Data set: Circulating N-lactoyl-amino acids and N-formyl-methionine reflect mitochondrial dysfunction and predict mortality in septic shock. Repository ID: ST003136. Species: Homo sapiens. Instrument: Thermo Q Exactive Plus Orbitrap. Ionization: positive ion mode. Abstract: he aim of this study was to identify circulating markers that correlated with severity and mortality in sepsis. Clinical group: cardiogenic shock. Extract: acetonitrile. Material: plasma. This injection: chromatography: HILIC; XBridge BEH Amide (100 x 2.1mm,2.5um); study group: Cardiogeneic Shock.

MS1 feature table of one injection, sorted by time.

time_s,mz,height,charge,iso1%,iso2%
87,185.115,8.1e5,-,-,-
87,142.123,5.2e5,-,-,-
88,619.421,1.8e6,2,60,-
88,128.071,1.6e6,-,-,-
88,553.381,1.6e6,-,-,-
88,747.849,1.4e6,3,136,-
88,581.240,1.4e6,1,49,-
88,674.474,1.4e6,-,-,-
88,663.447,1.3e6,1,66,-
88,777.198,1.3e6,1,40,-
88,641.433,1.2e6,2,77,-
88,584.262,1.1e6,-,-,-
88,597.909,1.0e6,-,-,-
88,709.825,9.1e5,-,-,-
88,777.870,8.9e5,-,-,-
88,791.872,8.9e5,-,-,-
88,151.099,8.4e5,-,-,-
88,166.086,8.3e5,-,-,-
88,375.148,8.2e5,-,-,-
88,161.505,8.1e5,-,-,-
88,685.961,7.6e5,-,-,-
88,753.853,7.2e5,3,71,-
88,747.880,6.8e5,3,91,-
88,792.243,6.7e5,-,-,-
88,509.355,6.4e5,-,-,-
88,562.388,5.9e5,-,-,-
88,914.644,5.6e5,-,-,-
88,747.513,5.5e5,-,-,-
88,718.162,5.4e5,-,-,-
88,249.160,5.0e5,-,-,-
88,821.895,3.8e5,-,-,-
88,130.086,3.7e5,-,-,-
88,811.880,3.6e5,-,-,-
88,854.568,3.4e5,3,96,-
89,662.025,1.3e6,1,22,-
89,149.117,1.3e6,-,-,-
89,262.038,1.2e6,-,-,-
89,584.400,1.1e6,2,69,-
89,273.054,1.0e6,-,-,-
89,792.549,8.8e5,-,-,-
